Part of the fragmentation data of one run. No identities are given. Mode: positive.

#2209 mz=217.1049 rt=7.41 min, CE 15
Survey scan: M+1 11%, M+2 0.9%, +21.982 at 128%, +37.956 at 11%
Ion m/z	Rel. Int.
83.0408	0.52
84.0253	0.34
84.9583	0.57
101.0537	0.83
105.0642	0.58
105.0719	0.31
113.0540	0.86
130.9219	0.87
131.0810	0.67
134.9301	0.57
137.0318	0.49
137.0371	0.63
155.0668	1.00
159.0589	0.60
173.0758	0.74
200.1434	0.44
203.1374	0.33
217.1059	0.39

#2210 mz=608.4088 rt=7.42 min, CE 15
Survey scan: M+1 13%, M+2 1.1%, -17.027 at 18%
Ion m/z	Rel. Int.
89.0539	0.40
130.0639	0.21
133.0806	0.45
281.2523	0.30
323.2344	0.23
336.9571	0.31
347.2412	0.22
415.2076	0.29
477.5041	0.48
500.4043	0.19
511.9137	0.19
516.4780	0.29
561.2031	0.39
565.6214	0.33
580.0017	0.23
589.6852	0.31
591.3737	1.00
608.4042	0.28

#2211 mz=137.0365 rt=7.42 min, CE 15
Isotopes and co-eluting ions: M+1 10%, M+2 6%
Ion m/z	Rel. Int.
77.0186	1.00
97.8747	0.34
109.0214	0.36
120.0735	0.48

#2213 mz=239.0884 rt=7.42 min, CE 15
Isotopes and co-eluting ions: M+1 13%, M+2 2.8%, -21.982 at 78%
Ion m/z	Rel. Int.
121.0562	0.39
131.9899	0.37
135.0748	0.37
155.0786	0.30
162.0219	0.37
169.0303	0.41
178.0156	0.73
192.9796	0.18
194.0679	0.35
194.9700	0.37
225.1086	1.00

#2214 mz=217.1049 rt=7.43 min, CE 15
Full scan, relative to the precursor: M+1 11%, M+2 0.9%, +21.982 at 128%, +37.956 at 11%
Ion m/z	Rel. Int.
83.0439	0.22
99.0380	0.40
116.9249	0.28
118.9156	0.28
130.8823	0.20
133.0573	0.19
136.8655	0.11
137.0370	0.48
137.0548	0.22
150.0352	0.21
155.0673	1.00
157.0801	0.16
157.0962	0.23
159.0567	0.27
159.8511	0.20
165.0655	0.34
173.0769	0.46

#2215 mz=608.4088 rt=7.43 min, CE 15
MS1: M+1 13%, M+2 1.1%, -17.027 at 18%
Ion m/z	Rel. Int.
89.0523	0.47
133.0807	0.26
213.0250	0.43
333.1541	0.61
333.9513	0.98
423.9386	0.22
427.7860	0.43
442.2110	0.42
449.7004	0.35
469.2147	0.44
489.2088	0.83
504.5050	0.75
514.0297	0.56
514.7186	0.29
576.0287	0.82
591.3820	0.70
592.3918	0.34
608.4140	1.00

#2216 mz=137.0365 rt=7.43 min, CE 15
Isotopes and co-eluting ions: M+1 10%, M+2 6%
Ion m/z	Rel. Int.
98.9575	0.85
126.5691	1.00
129.4484	0.76

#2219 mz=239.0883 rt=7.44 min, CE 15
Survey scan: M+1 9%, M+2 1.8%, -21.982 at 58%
Ion m/z	Rel. Int.
94.9568	0.25
99.8870	0.20
113.0623	0.17
116.8680	0.29
142.1377	0.44
152.9282	0.20
159.8036	0.24
166.0716	0.24
198.9158	0.25
201.1373	0.17
204.1023	0.18
207.0985	0.20
219.1111	0.18
219.9460	0.35
228.1779	0.50
231.2118	0.27
233.9245	1.00
235.2287	0.17

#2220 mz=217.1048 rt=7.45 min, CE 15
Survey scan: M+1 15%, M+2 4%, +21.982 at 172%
Ion m/z	Rel. Int.
53.9561	0.38
55.0472	0.34
67.0486	0.50
74.9078	0.39
83.0428	0.53
89.0164	0.65
89.0629	0.25
111.0333	0.49
111.0376	0.46
114.9481	0.25
130.9179	0.47
137.0346	0.94
138.0392	0.23
154.1107	0.42
155.0636	1.00
172.9854	0.27
173.0770	0.48
200.8057	0.32

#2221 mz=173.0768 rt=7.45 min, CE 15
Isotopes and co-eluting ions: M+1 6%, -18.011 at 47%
Ion m/z	Rel. Int.
83.0428	0.31
85.9975	0.27
89.9446	0.23
90.0260	0.23
101.0343	0.87
113.0520	0.43
116.0533	0.49
121.0231	0.35
128.0016	0.52
128.0151	0.75
131.0618	0.47
131.0824	0.39
155.0673	1.00
156.0722	0.20

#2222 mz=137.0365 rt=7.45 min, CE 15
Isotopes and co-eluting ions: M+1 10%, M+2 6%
Ion m/z	Rel. Int.
91.0510	0.60
97.0942	1.00
98.9545	0.38

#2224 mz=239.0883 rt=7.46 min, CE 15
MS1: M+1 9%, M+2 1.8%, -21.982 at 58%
Ion m/z	Rel. Int.
115.0461	0.12
135.0755	0.36
137.0391	1.00
150.9577	0.44
168.0369	0.12
171.0283	0.15
180.9703	0.21
196.0530	0.70
196.0671	0.17
210.0721	0.24
210.1292	0.26
239.0881	0.16

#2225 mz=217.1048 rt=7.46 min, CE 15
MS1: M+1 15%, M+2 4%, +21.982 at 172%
Ion m/z	Rel. Int.
83.0419	0.25
94.0282	0.16
107.0009	0.25
107.9571	0.16
111.0400	0.74
121.0704	0.19
127.0705	0.17
130.9224	0.14
133.0542	0.22
134.1028	0.29
137.0375	0.68
137.0539	0.15
141.0644	0.31
145.0099	0.23
155.0666	1.00
160.0605	0.11
173.0782	0.59
176.9311	0.20

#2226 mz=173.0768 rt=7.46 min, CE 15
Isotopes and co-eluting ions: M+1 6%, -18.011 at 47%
Ion m/z	Rel. Int.
80.0046	0.70
81.0651	0.35
83.0428	0.79
91.0468	0.19
101.0553	0.32
105.0652	0.17
111.0397	0.40
112.9624	0.45
113.0536	0.36
115.0488	0.57
119.0641	0.36
155.0653	1.00
156.9729	0.15
157.0823	0.24
158.0537	0.29

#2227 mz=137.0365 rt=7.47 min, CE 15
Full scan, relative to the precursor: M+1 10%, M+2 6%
Ion m/z	Rel. Int.
81.2776	1.00
92.0569	0.64
96.0396	0.24
135.1336	0.85

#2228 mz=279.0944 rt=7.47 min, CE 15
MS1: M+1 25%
Ion m/z	Rel. Int.
83.0439	0.10
99.9204	0.18
105.0642	0.11
114.9463	0.12
137.0372	0.10
164.0452	0.10
173.0471	0.38
179.1126	0.08
201.0417	1.00
202.0469	0.14
202.0523	0.21
212.1156	0.08
217.0373	0.11
217.0733	0.09
219.0525	0.15
235.0437	0.12
235.0489	0.16
279.0964	0.61

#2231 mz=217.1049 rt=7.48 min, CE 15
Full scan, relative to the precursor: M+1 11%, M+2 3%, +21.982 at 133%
Ion m/z	Rel. Int.
83.0438	0.54
91.0485	0.33
101.0514	0.20
111.0381	0.67
113.0469	0.43
113.9355	0.13
117.0125	0.25
127.0726	0.52
130.9173	0.12
137.0397	0.19
155.0593	0.17
155.0663	1.00
156.0733	0.29
165.1750	0.39
166.7929	0.21
173.0762	0.24
176.9601	0.12
213.0931	0.38

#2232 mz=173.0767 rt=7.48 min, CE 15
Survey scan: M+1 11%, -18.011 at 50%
Ion m/z	Rel. Int.
64.8953	0.39
73.9038	0.12
83.0438	0.10
88.0038	0.26
105.9667	0.30
107.0417	0.11
111.0379	0.14
113.0542	0.07
132.0729	0.18
134.9364	0.22
135.0382	0.12
142.0688	0.08
144.0682	0.18
144.0768	0.33
150.8710	1.00
156.1784	0.07
157.0708	0.14
157.0770	0.14

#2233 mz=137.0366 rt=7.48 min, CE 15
Ion m/z	Rel. Int.
64.1955	0.25
98.9531	0.25
98.9791	0.29
124.5131	1.00

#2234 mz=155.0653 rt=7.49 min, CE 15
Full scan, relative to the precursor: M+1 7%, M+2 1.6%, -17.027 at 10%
Ion m/z	Rel. Int.
77.0328	1.00
97.9470	0.28
107.0437	0.74
113.9589	0.22
127.0710	0.51
155.0618	0.41
155.0673	0.40

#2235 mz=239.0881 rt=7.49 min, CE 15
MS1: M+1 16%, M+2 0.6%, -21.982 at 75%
Ion m/z	Rel. Int.
75.9232	0.14
90.0381	0.35
91.0448	0.22
104.9966	0.21
139.0339	1.00
179.0287	0.83
192.9700	0.55
201.8941	0.29
202.0188	0.29
228.0685	0.16
239.0919	0.96

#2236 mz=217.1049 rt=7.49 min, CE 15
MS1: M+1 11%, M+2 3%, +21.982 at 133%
Ion m/z	Rel. Int.
83.0430	0.33
99.0370	0.24
101.0514	0.08
111.0369	0.35
112.9836	0.07
127.0696	0.39
131.0708	0.19
132.9534	0.10
137.0370	0.09
139.0668	0.05
141.0560	0.13
142.1552	0.08
155.0658	1.00
156.0677	0.12
161.8963	0.05
173.0440	0.05
173.0767	0.10
174.1205	0.08

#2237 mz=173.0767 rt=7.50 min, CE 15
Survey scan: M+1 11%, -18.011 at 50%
Ion m/z	Rel. Int.
83.0436	0.20
111.8446	0.16
118.0589	0.18
119.0524	0.32
134.9854	0.16
145.0581	0.39
146.0917	0.39
155.0650	0.43
155.0690	1.00
157.2036	0.32
160.9210	0.64
173.0766	0.80

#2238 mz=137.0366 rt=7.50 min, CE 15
Ion m/z	Rel. Int.
81.0641	1.00
98.9561	0.33
119.0307	0.62
122.0689	0.76

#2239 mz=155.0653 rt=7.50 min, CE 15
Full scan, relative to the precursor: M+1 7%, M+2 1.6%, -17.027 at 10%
Ion m/z	Rel. Int.
92.0485	0.39
113.0536	0.20
113.9581	1.00
152.0608	0.23
153.0652	0.14
155.0645	0.18

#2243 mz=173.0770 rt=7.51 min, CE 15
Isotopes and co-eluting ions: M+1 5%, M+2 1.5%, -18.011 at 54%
Ion m/z	Rel. Int.
82.9024	0.18
83.0432	1.00
137.0370	0.32
139.0220	0.19
141.0690	0.56
145.0800	0.80
151.1164	0.58
155.0675	0.64
157.0798	0.42
159.0776	0.66
166.9100	0.30

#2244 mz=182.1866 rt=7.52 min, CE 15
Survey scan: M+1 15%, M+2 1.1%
Ion m/z	Rel. Int.
56.9352	0.07
78.0368	0.30
91.0481	0.08
97.9620	0.15
118.9927	0.68
124.9571	0.08
128.0481	0.07
140.0365	0.22
156.0779	0.74
170.0871	0.09
182.1868	1.00

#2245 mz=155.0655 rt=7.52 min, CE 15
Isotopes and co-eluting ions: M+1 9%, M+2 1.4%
Ion m/z	Rel. Int.
68.0175	0.35
72.9299	1.00
111.0344	0.37
124.0703	0.44
137.0370	0.93
143.0701	0.33

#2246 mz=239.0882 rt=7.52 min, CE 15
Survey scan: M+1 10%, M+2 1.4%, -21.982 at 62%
Ion m/z	Rel. Int.
96.9554	0.10
117.9422	0.12
121.0895	0.11
131.9814	0.44
138.0486	0.37
146.0710	0.25
147.0749	1.00
147.9942	0.34
152.0553	0.18
154.0618	0.25
160.0356	0.46
163.0170	0.37
193.1314	0.35
197.0402	0.15
239.0883	0.25

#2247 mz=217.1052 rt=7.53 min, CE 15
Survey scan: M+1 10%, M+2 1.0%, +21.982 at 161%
Ion m/z	Rel. Int.
83.0411	0.19
106.9500	0.06
111.0380	0.37
113.0512	0.25
113.0548	0.17
116.9032	0.08
122.0808	0.12
133.0575	0.11
137.0344	0.19
145.0444	0.10
148.9269	0.05
148.9814	0.06
155.0647	1.00
156.0708	0.13
160.0909	0.09
173.0731	0.28
173.0816	0.22
177.0695	0.06

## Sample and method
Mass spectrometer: Waters SYNAPT G2-S
